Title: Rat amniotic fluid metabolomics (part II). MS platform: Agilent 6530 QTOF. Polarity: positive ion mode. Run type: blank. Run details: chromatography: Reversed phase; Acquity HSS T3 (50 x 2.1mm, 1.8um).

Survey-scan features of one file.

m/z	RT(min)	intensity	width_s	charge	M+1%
832.965	21.95	4.8e3	3	2	102
546.794	21.95	4.7e3	3	-	-
283.268	21.95	4.2e3	4	-	-
807.958	21.95	3.8e3	3	-	-
547.797	21.95	3.6e3	3	-	-
810.974	21.96	1.2e4	3	2	92
779.968	21.96	1.0e4	3	2	80
561.302	21.96	7.1e3	2	-	-
813.976	21.96	4.4e3	2	2	92
777.953	21.96	3.8e3	3	2	95
104.107	21.96	2.0e4	5	-	-
518.296	21.96	1.5e4	2	1	32
518.791	21.96	7.8e3	3	-	-
791.968	21.96	7.0e3	3	2	91
529.296	21.96	6.4e3	2	-	-
510.331	21.96	5.0e3	5	-	-
822.974	21.96	4.7e3	3	2	102
997.621	21.96	4.1e3	4	1	70
258.625	21.97	2.3e4	3	1	8
532.308	21.97	2.0e4	3	2	61
500.277	21.97	1.6e4	3	-	-
563.312	21.97	1.5e4	3	2	66
501.297	21.97	1.5e4	3	2	47
300.633	21.97	1.2e4	4	2	38
628.293	21.97	8.9e3	4	1	33
499.286	21.97	7.0e3	2	2	53
507.308	21.97	7.0e3	3	-	-
530.791	21.97	6.7e3	4	-	-
538.303	21.97	5.7e3	5	2	65
301.632	21.97	5.7e3	4	2	39
572.293	21.97	4.7e3	3	-	-
582.293	21.97	3.8e3	5	-	-
292.649	21.98	1.1e4	4	-	-
509.332	21.98	8.1e3	4	-	-
269.626	21.98	6.6e3	4	-	-
333.623	21.98	4.4e3	4	-	-
303.648	21.99	2.5e4	4	2	34
524.281	21.99	1.7e4	3	1	38
363.310	21.99	1.2e4	4	1	23
201.132	21.99	5.6e3	6	-	-
511.788	21.99	4.4e3	2	1	44
554.295	21.99	4.4e3	2	-	-
293.646	21.99	3.6e3	4	-	-
195.122	22.00	7.3e3	5	-	-
380.332	22.00	5.3e3	5	-	-
319.224	22.00	5.1e3	5	-	-
282.624	22.01	1.6e4	4	-	-
145.955	22.01	1.6e4	62	1	9
140.994	22.01	1.3e4	65	-	-
382.274	22.01	3.9e3	6	-	-
331.226	22.01	2.2e4	4	1	27
273.648	22.01	4.6e3	3	-	-
407.337	22.02	2.6e4	5	1	25
223.146	22.02	2.4e4	5	2	28
99.969	22.02	1.6e4	60	-	-
239.149	22.02	1.1e4	5	-	-
309.217	22.02	7.0e3	3	-	-
492.297	22.02	6.4e3	3	-	-
168.984	22.02	5.8e3	332	-	-
140.962	22.02	4.3e3	9	-	-
457.293	22.02	4.2e3	4	-	-
461.319	22.02	4.2e3	3	-	-
535.316	22.03	2.4e4	4	1	29
424.364	22.03	1.6e4	5	1	29
505.330	22.03	7.7e3	3	-	-
101.965	22.03	6.0e3	61	-	-
306.243	22.03	5.6e3	3	-	-
337.106	22.03	5.3e3	4	-	-
380.253	22.03	4.4e3	5	-	-
445.295	22.03	4.0e3	8	-	-
281.247	22.04	2.2e4	3	-	-
324.150	22.04	1.6e4	2	-	-
315.233	22.04	1.4e4	2	-	-
299.258	22.04	9.8e3	3	-	-
189.620	22.04	9.8e3	3	-	-
387.254	22.04	8.0e3	2	-	-
169.107	22.04	6.2e3	3	-	-
335.252	22.04	5.5e3	5	-	-
375.251	22.04	5.3e3	4	-	-
415.299	22.04	4.2e3	4	-	-
468.390	22.05	2.7e4	4	1	30
451.363	22.05	2.6e4	5	1	28
579.343	22.05	1.1e4	2	-	-
600.283	22.05	6.2e3	2	-	-
489.321	22.05	5.2e3	6	1	39
604.293	22.06	2.6e4	3	1	36
104.107	22.06	2.3e4	3	-	-
512.416	22.06	1.6e4	3	-	-
281.645	22.06	1.2e4	4	-	-
428.772	22.06	9.9e3	2	-	-
504.825	22.06	8.2e3	2	-	-
372.861	22.06	8.2e3	2	-	-
271.659	22.06	6.6e3	3	1	25
594.267	22.06	3.9e3	2	-	-
290.631	22.06	3.6e3	5	-	-
289.633	22.06	2.0e4	5	2	32
550.303	22.06	1.9e4	2	2	53
623.439	22.06	1.7e4	2	1	40
801.983	22.06	1.5e4	2	2	69
287.633	22.06	1.4e4	4	2	31
558.296	22.06	1.1e4	4	-	-
546.796	22.06	9.0e3	4	-	-
559.296	22.06	8.2e3	4	2	37
833.470	22.06	5.8e3	4	1	26
547.800	22.06	5.6e3	4	-	-
806.466	22.06	4.5e3	2	2	146
558.795	22.06	3.7e3	4	-	-
807.964	22.07	1.7e4	3	1	75
809.465	22.07	7.7e3	3	2	87
533.345	22.07	4.6e3	4	-	-
818.961	22.07	3.9e3	4	2	87
819.965	22.08	8.3e3	4	2	85
822.977	22.09	2.3e4	4	2	94
560.298	22.09	1.4e4	6	2	66
590.322	22.10	2.3e4	4	1	37
834.975	22.10	6.6e3	3	2	110
575.312	22.10	5.7e3	3	2	73
561.797	22.10	5.3e3	4	-	-
556.440	22.10	4.9e3	7	-	-
572.299	22.10	4.1e3	4	2	76
500.277	22.11	2.7e4	4	1	23
518.792	22.11	1.7e4	3	-	-
801.965	22.11	1.3e4	3	2	88
303.647	22.11	1.2e4	5	2	35
979.582	22.11	3.6e3	3	-	-
301.631	22.11	3.5e3	5	-	-
605.423	22.11	2.5e4	4	1	32
777.960	22.11	1.9e4	4	2	88
789.963	22.11	1.7e4	4	2	82
258.625	22.11	1.4e4	7	2	26
282.626	22.11	7.0e3	3	-	-
269.247	22.11	5.6e3	4	-	-
554.294	22.11	5.2e3	3	-	-
506.290	22.12	1.8e4	3	2	48
973.625	22.12	1.6e4	3	1	56
536.299	22.12	1.5e4	4	2	53
649.450	22.12	8.1e3	4	1	36
995.618	22.12	7.2e3	3	1	55
776.962	22.12	4.8e3	3	-	-
795.961	22.12	4.8e3	3	2	84
309.241	22.12	4.3e3	3	-	-
788.966	22.12	4.3e3	4	2	77
525.294	22.13	1.6e4	3	2	36
766.472	22.13	1.6e4	2	-	-
184.073	22.13	1.1e4	4	-	-
537.299	22.13	1.1e4	4	-	-
270.625	22.13	1.1e4	5	2	33
753.953	22.13	8.8e3	3	2	83
538.302	22.13	7.8e3	5	2	46
535.303	22.13	7.0e3	4	2	45
771.964	22.13	6.9e3	3	2	79
599.437	22.13	5.9e3	3	-	-
783.965	22.13	5.7e3	3	2	97
764.968	22.13	5.6e3	3	-	-
580.292	22.14	2.5e4	4	1	33
276.634	22.14	1.8e4	4	2	31
240.100	22.14	1.7e4	4	-	-
570.348	22.14	1.4e4	6	-	-
796.967	22.14	7.8e3	3	2	68
277.633	22.14	7.8e3	4	-	-
298.147	22.14	7.1e3	5	2	39
275.634	22.14	7.0e3	4	2	26
598.268	22.14	5.2e3	4	-	-
665.440	22.14	4.8e3	4	2	72
293.246	22.14	4.7e3	3	-	-
523.799	22.14	3.7e3	3	-	-
297.150	22.15	1.6e4	4	2	37
454.293	22.15	1.5e4	4	1	29
534.299	22.15	8.8e3	6	2	46
521.812	22.15	6.6e3	2	-	-
295.198	22.15	6.4e3	4	-	-
769.474	22.15	5.1e3	2	-	-
356.526	22.15	4.7e3	3	-	-
273.648	22.16	1.7e4	5	2	26
417.779	22.16	1.3e4	4	2	47
309.624	22.16	8.8e3	6	2	28
333.243	22.16	8.2e3	5	1	23
280.653	22.16	7.9e3	4	-	-
246.625	22.16	5.7e3	3	-	-
533.319	22.16	5.2e3	3	-	-
533.811	22.16	3.6e3	4	-	-
283.263	22.16	1.0e4	6	1	24
429.779	22.16	5.3e3	5	-	-
461.324	22.17	1.1e4	4	-	-
339.223	22.17	8.4e3	4	1	24
307.236	22.17	7.3e3	2	-	-
297.241	22.17	6.1e3	5	-	-
576.285	22.17	5.8e3	5	-	-
380.253	22.17	3.7e3	4	-	-
551.352	22.18	1.6e4	3	-	-
403.247	22.18	6.1e3	2	-	-
301.641	22.18	5.6e3	3	-	-
385.292	22.18	5.5e3	5	-	-
331.238	22.18	4.2e3	3	-	-
293.655	22.18	4.2e3	3	-	-
371.255	22.18	4.1e3	3	-	-
480.339	22.18	3.8e3	3	-	-
553.345	22.18	3.7e3	3	-	-
167.013	22.19	2.7e4	5	1	7
479.323	22.19	5.6e3	2	-	-
